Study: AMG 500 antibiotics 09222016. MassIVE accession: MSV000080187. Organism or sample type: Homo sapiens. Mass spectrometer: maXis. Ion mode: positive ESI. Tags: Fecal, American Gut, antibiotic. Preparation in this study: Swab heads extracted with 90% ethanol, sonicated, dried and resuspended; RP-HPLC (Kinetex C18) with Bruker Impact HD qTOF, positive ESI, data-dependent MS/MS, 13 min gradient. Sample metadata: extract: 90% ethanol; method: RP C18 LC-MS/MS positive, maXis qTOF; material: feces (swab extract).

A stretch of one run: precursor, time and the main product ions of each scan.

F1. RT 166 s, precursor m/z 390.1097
m/z	I
81.0700	74
109.1013	74
111.1158	74
133.0992	153
135.0858	172
136.0449	91
149.1346	132
151.1093	149
168.0633	74
181.0648	81
198.0668	81
202.0981	84
209.1221	158
210.0811	74
222.0545	77
227.0664	79
228.0639	105
239.0579	84
240.0756	93
245.0815	74
283.2655	123
285.1048	77
298.1301	98
362.1152	195
372.1476	79
388.0922	211
388.2385	107
390.1084	999

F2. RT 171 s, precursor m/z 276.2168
m/z	I
87.0436	999
88.0505	127
95.0835	370
109.1034	109
111.0800	75
130.0720	79
186.1995	123
199.1315	70
200.1386	54
217.1611	70
234.2018	68
259.1311	61
272.0747	70
276.2206	759

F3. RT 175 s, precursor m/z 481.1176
m/z	I
119.0381	18
166.0656	16
181.0734	21
209.0722	14
210.0821	13
212.0694	14
223.0858	12
224.0925	23
237.0663	122
238.0712	26
299.1723	15
300.1119	13
327.0967	12
328.1053	30
329.1154	135
330.1189	43
343.1299	78
344.1277	24
355.1133	31
356.1051	72
357.1066	20
357.1479	16
361.1089	21
373.1263	66
374.1134	145
375.1168	50
399.1425	48
481.1171	999

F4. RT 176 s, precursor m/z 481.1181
m/z	I
118.0275	17
156.0769	15
166.0614	16
181.0705	45
183.0864	18
184.0745	24
197.0373	16
209.0712	24
210.0782	15
237.0644	68
301.1095	21
327.0970	20
328.1052	30
329.1151	187
330.1233	35
343.1331	74
344.1424	24
356.1013	51
356.1392	37
357.1091	16
361.1026	19
373.1274	69
374.1125	148
375.1177	22
399.1421	45
400.1479	21
479.0403	19
481.1172	999

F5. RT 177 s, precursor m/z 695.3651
m/z	I
89.0587	35
162.0918	107
164.0721	36
208.0965	73
252.1227	177
280.1172	999
281.1234	115
343.1657	189
344.1610	47
387.1968	36
405.2029	91
425.1663	42
427.1853	68
552.2694	44
553.2836	48
570.2830	33
591.3221	40

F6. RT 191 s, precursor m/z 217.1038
m/z	I
81.0699	190
157.0620	108
198.1704	129
202.0396	132
217.1065	999

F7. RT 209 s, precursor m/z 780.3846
m/z	I
309.2575	108
337.2513	32
355.2633	76
362.1132	32
373.2717	127
388.0909	44
389.0987	66
390.1077	999
391.1108	213
391.2862	224

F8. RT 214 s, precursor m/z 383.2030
m/z	I
80.0634	59
85.0640	59
91.0533	55
98.9838	59
103.0567	64
121.1002	46
125.0860	71
145.0636	52
149.1397	76
185.1142	103
187.1493	50
214.1739	52
223.1561	60
245.1495	74
247.2291	52
275.2683	76
285.1059	81
321.3434	36
323.1847	229
323.7496	41
324.0985	46
327.2243	43
341.1794	38
365.2478	53
381.1920	26
383.2018	999

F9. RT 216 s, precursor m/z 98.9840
m/z	I
98.0703	114
98.9847	999

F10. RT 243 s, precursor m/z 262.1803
m/z	I
93.0668	56
130.0714	60
132.0558	66
153.1283	51
160.0808	62
160.1101	66
174.1038	51
178.0833	73
185.1324	77
188.1047	77
201.1091	122
205.0776	51
228.8425	49
229.1454	454
230.1479	141
244.1716	695
245.1715	126
247.0726	28
262.1821	999

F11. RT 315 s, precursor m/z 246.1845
m/z	I
157.1035	41
199.1021	38
200.1055	29
214.1224	188
215.1286	93
230.1542	302
231.1611	177
246.1843	999

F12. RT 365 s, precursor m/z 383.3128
m/z	I
97.0615	19
118.0840	15
135.1183	20
139.0540	16
141.0615	16
142.1569	16
152.0613	27
160.0495	19
161.0974	7
163.0267	16
165.1668	13
188.0358	17
197.1306	13
203.8849	14
210.1861	14
251.0855	45
278.1038	14
311.3000	10
312.6627	18
324.3289	20
325.2119	16
339.2279	9
359.2457	19
363.2655	13
381.2592	75
381.3387	17
383.3106	999

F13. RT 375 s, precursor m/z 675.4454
m/z	I
311.2950	27
615.4366	52
673.4495	685
675.4444	999

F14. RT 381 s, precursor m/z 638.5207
m/z	I
87.0465	37
89.0577	35
133.0867	66
311.2950	999
312.2958	181
313.3013	39
593.4681	111
594.4819	48
638.5199	771

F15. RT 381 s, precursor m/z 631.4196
m/z	I
87.0444	24
117.0715	22
283.2661	34
311.2956	25
329.2458	16
568.4384	16
569.4175	19
629.3094	17
629.4239	518
631.4196	999

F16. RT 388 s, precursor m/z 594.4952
m/z	I
87.0456	47
95.0823	44
133.0877	72
165.1650	33
193.0532	40
231.0898	32
283.1716	40
311.2938	999
311.3440	31
312.2981	292
549.4308	156
591.3850	103
592.3906	42
594.4941	960

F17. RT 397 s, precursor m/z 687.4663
m/z	I
133.1034	7
137.0601	6
156.1005	9
175.1339	11
298.1625	5
311.2936	18
312.2994	25
313.2979	12
403.1809	8
403.1966	8
406.2753	5
552.4320	6
641.4590	7
684.5224	16
687.4659	999

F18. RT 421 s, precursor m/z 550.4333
m/z	I
311.2943	999
312.2953	256
355.2593	42
550.4300	47

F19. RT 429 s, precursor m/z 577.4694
m/z	I
97.1009	38
123.1158	46
133.0843	35
311.2972	143
339.3258	999
340.3292	236
475.3785	37
558.4597	32
559.4739	44

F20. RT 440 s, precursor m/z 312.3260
m/z	I
83.0848	142
93.0710	103
165.1623	100
181.0869	117
312.3292	999

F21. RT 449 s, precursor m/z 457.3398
m/z	I
98.9886	56
107.0840	34
112.0822	34
145.1034	43
182.0916	57
183.1148	27
193.1236	55
248.0558	44
289.1540	21
348.1916	36
436.4108	51
438.3412	27
454.3530	107
457.3421	999

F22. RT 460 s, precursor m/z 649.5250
m/z	I
89.0598	119
117.1209	32
133.0844	40
171.1305	32
177.1064	37
264.2635	32
283.2567	63
367.2994	30
367.3563	999
368.3573	227
369.3625	52
647.4643	65

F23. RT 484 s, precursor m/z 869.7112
m/z	I
98.9842	999
116.9951	86
267.1714	195
435.3590	226
436.3636	57
867.6904	69
869.7079	42

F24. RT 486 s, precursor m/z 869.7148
m/z	I
98.9843	999
116.9948	107
267.1717	189
435.3598	252
436.3608	67
867.6877	82
869.7019	46

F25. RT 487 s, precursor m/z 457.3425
m/z	I
91.0544	488
93.0709	813
95.0794	581
132.0861	627
148.0311	441
149.1294	511
161.0612	488
195.0121	860
201.1252	581
201.1764	651
203.1426	999
206.0849	627
207.0502	883
225.1360	534
295.1487	651
310.3059	767
316.2040	627
377.3328	836
397.3864	790
409.3114	674
437.4044	627
454.3326	604
455.3378	418

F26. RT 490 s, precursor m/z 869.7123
m/z	I
98.9840	999
116.9943	114
267.1706	195
435.3599	311
436.3645	55
867.6860	149

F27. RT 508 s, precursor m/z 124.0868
m/z	I
123.0756	137
123.0913	241
124.0877	999
124.1241	43

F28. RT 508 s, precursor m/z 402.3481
m/z	I
121.0702	24
122.0684	40
131.0871	43
136.0524	128
137.0598	402
138.0668	43
148.0468	45
150.0640	38
151.0753	26
163.0586	40
163.0786	65
176.1147	40
177.0918	184
191.1127	64
193.1187	51
200.2564	31
205.1928	58
206.1316	53
221.1529	24
253.1950	68
321.2784	33
327.2890	29
357.2344	44
400.3698	35
400.3940	39
402.3495	999

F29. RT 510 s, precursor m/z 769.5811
m/z	I
87.0451	16
95.0874	13
117.0955	14
133.0880	12
135.1193	17
136.0748	14
175.1311	16
227.1979	24
228.2088	16
238.0660	18
250.2502	11
279.0880	14
283.2612	36
294.1322	17
311.2883	42
312.3050	22
325.2936	14
424.2650	13
476.7961	15
501.1257	12
545.8566	14
554.4160	29
610.4719	19
611.4716	15
765.6110	31
766.6328	62
767.6386	89
769.5807	999

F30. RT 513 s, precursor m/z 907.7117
m/z	I
227.2009	144
255.2320	999
256.2354	223
283.2625	946
284.2664	156
311.2942	147
312.2975	43

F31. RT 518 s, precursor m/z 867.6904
m/z	I
98.9841	127
116.9940	31
175.1330	10
227.1996	19
255.2311	276
256.2336	61
257.2386	11
267.1729	35
283.2622	304
284.2674	68
297.2789	40
298.2832	40
311.2947	68
312.2987	64
326.3081	11
435.3562	58
863.7397	41
864.7440	25
867.6891	999

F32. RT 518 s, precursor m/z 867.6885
m/z	I
98.9845	165
227.1945	21
255.2306	549
256.2355	119
267.1696	26
268.1754	19
283.2640	507
284.2683	113
297.2785	50
298.2792	38
299.2589	17
311.2947	95
312.2990	58
435.3535	58
863.7428	49
864.7409	19
867.6882	999

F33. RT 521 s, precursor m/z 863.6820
m/z	I
227.1995	139
255.2318	945
256.2343	171
283.2629	999
284.2667	194
297.2776	51
311.2942	177
312.2973	32

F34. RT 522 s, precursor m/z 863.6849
m/z	I
227.2010	249
255.2318	999
256.2346	164
283.2630	958
284.2666	198
297.2801	103
311.2949	303
312.2976	68

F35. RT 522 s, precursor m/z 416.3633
m/z	I
97.1021	32
122.0727	38
123.0802	68
135.0791	31
137.0589	31
150.0667	91
151.0757	900
152.0794	81
165.0885	39
177.0911	165
191.1072	176
205.1226	85
206.1277	35
416.3654	999

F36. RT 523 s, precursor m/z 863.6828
m/z	I
227.2010	399
228.2015	68
255.2321	999
256.2350	162
283.2632	976
284.2681	157
297.2778	156
298.2854	31
311.2945	537
312.2953	124

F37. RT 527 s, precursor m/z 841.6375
m/z	I
87.0423	9
117.0873	5
211.2088	5
227.1976	6
255.2332	70
256.2360	38
283.2633	67
284.2653	54
285.2672	8
297.2788	13
311.2995	14
312.3052	12
539.5562	6
585.4067	7
613.4375	7
777.6507	5
837.6849	41
838.6917	24
839.6981	6
841.6389	999

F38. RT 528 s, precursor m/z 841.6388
m/z	I
255.2312	44
256.2329	40
283.2631	54
284.2670	31
311.2964	13
837.6830	35
838.6890	22
839.7002	8
841.6396	999

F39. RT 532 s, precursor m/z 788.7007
m/z	I
108.0865	29
123.0927	33
125.0809	32
135.0983	28
157.1218	27
169.1938	29
173.1042	26
191.1662	33
236.2359	59
273.1661	28
279.0880	28
283.2629	181
284.2608	73
284.2934	27
285.2669	39
309.2798	55
311.2910	285
312.3008	69
313.3096	30
333.0721	30
354.2647	28
363.6841	30
477.2742	26
606.1571	26
652.4492	27
664.4863	27
786.6884	49
788.6983	999

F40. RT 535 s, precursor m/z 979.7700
m/z	I
255.2317	138
283.2627	999
284.2673	196
311.2939	133

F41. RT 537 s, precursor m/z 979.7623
m/z	I
255.2317	255
256.2350	44
283.2629	999
284.2664	189
311.2945	241
312.2954	56

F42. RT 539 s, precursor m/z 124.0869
m/z	I
123.0463	143
124.0872	999

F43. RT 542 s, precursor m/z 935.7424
m/z	I
255.2313	143
256.2349	33
283.2630	999
284.2666	182
311.2942	155

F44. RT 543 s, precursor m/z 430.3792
m/z	I
81.0706	64
97.1044	59
98.9845	125
99.1210	47
122.0740	80
134.0753	44
135.0800	68
137.0949	96
163.1128	68
164.0650	60
164.0853	91
165.0916	999
166.0954	117
175.0753	94
177.0872	96
179.0707	43
203.1089	72
205.1231	99
219.1411	72
220.1362	44
233.1503	57
248.1686	56
261.1848	44
303.2339	46
331.2813	44
411.3872	43
427.4255	47
430.3803	768

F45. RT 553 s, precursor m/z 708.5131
m/z	I
147.1174	36
233.0385	42
251.0489	145
327.0780	320
328.0806	47
383.1361	147
384.1440	49
385.1465	33
439.2053	326
440.2090	101
495.2649	766
496.2686	267
497.2708	58
551.3343	307
552.3369	51
579.9868	32
607.3929	220
608.3989	95
663.4568	999
664.4656	508
665.4667	62
708.5122	123

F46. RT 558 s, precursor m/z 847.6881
m/z	I
255.2310	155
283.2631	999
284.2656	175
311.2928	157
312.2972	39

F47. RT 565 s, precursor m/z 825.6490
m/z	I
255.2268	7
283.2692	29
284.2655	17
285.2733	6
311.2945	15
769.4946	5
807.9267	5
821.6948	8
822.6859	6
823.6981	6
825.6475	999

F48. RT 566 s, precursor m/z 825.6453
m/z	I
283.2643	46
284.2663	20
309.2901	6
312.3027	8
569.3950	8
570.3979	5
821.7083	9
822.6385	6
822.6961	9
823.7253	5
825.6450	999

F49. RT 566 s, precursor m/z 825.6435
m/z	I
255.2351	5
283.2635	37
284.2689	31
569.4056	9
570.4032	6
821.6959	17
825.6415	999

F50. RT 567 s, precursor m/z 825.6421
m/z	I
255.2272	6
283.2643	41
284.2642	21
312.2983	9
569.4058	8
821.6971	16
822.6985	13
825.6409	999

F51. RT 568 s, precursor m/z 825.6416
m/z	I
283.2627	37
284.2687	23
821.6918	17
822.6969	8
825.6436	999
